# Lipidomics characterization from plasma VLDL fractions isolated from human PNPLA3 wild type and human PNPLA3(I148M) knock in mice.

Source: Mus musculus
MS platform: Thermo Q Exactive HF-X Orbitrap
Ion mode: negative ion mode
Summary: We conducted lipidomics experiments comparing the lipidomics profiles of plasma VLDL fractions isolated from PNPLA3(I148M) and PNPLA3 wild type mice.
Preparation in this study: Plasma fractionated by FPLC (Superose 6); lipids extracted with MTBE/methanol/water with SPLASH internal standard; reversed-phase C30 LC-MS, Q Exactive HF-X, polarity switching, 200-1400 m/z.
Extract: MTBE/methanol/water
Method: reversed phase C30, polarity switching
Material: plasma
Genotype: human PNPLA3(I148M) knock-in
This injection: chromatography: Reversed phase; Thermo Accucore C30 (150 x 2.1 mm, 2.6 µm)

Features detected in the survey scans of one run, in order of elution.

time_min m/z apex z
14.94 237.9308 5.7e4 -
14.94 472.9358 5.4e4 -
14.94 349.8750 4.8e4 -
14.95 562.8748 1.1e5 -
14.95 285.9093 9.7e4 -
14.95 325.1847 9.2e4 -
14.95 471.9434 6.1e4 -
14.97 232.9320 7.5e4 -
14.98 495.4789 8.7e4 -
15.00 610.8430 7.7e4 -
15.01 455.1518 6.1e4 -
15.01 413.0906 4.9e4 -
15.03 249.9640 1.1e5 -
15.04 582.8824 4.7e4 -
15.06 393.9435 8.8e4 -
15.07 304.9145 1.0e5 -
15.07 582.9088 8.0e4 -
15.07 300.0818 6.1e4 -
15.09 287.0696 9.2e4 -
15.09 362.9416 7.8e4 -
15.09 209.1543 6.1e4 -
15.10 355.0874 7.4e4 -
15.10 756.9456 6.8e4 -
15.10 640.8111 6.7e4 -
15.10 550.9457 5.9e4 -
15.12 290.1194 7.1e4 -
15.12 357.1531 6.0e4 -
15.13 224.9940 1.4e5 -
15.15 249.9638 1.1e5 -
15.15 248.8264 9.8e4 -
15.15 1029.8742 6.5e4 -
15.15 522.9112 5.4e4 -
15.16 288.9366 8.4e4 -
15.17 224.9904 1.3e5 -
15.17 208.0726 8.6e4 -
15.22 290.1197 8.2e4 -
15.23 562.8749 1.6e5 -
15.23 701.5855 9.2e4 -
15.23 247.7946 8.0e4 -
15.23 247.9830 7.4e4 -
